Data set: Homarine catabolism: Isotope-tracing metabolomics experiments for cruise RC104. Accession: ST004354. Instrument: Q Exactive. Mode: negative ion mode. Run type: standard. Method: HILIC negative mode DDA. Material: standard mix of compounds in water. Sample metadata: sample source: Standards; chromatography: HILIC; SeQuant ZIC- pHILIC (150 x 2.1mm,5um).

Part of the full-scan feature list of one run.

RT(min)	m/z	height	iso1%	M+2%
3.14	211.0732	1.9e4	-	-
3.14	123.9009	1.8e4	-	-
3.14	191.0567	1.8e4	-	-
3.14	144.0193	1.7e4	-	-
3.14	119.0350	1.5e4	-	-
3.14	141.0660	1.3e4	-	-
3.16	212.2370	3.2e4	-	-
3.16	212.0188	2.6e4	-	-
3.16	85.9983	1.2e4	-	-
3.16	310.8774	1.0e4	-	-
3.18	126.0316	2.3e4	-	-
3.18	211.0620	1.2e4	-	-
3.20	212.1237	1.8e4	-	-
3.22	176.0822	1.7e4	-	-
3.22	93.0445	1.4e4	-	-
3.22	200.0570	1.3e4	-	-
3.22	106.0469	1.2e4	-	-
3.27	117.0194	2.1e4	-	-
3.27	112.0504	1.6e4	-	-
3.29	134.0712	6.3e4	-	-
3.29	166.0613	2.4e4	-	-
3.29	209.0428	1.7e4	-	-
3.29	115.0501	1.7e4	-	-
3.29	76.0027	1.6e4	-	-
3.29	228.0885	1.2e4	-	-
3.31	211.0666	1.6e4	-	-
3.31	94.9851	1.1e4	-	-
3.33	98.9656	1.4e4	-	-
3.33	109.0759	1.4e4	-	-
3.33	147.0190	1.4e4	-	-
3.33	135.0347	1.1e4	-	-
3.35	211.9128	3.0e4	-	-
3.35	61.0265	1.3e4	-	-
3.38	76.9867	6.2e4	-	-
3.38	211.2799	4.7e4	-	-
3.38	212.8736	4.7e4	-	-
3.38	135.0301	2.2e4	-	-
3.38	474.2858	1.2e4	-	-
3.38	149.0823	1.2e4	-	-
3.40	121.0589	1.2e4	-	-
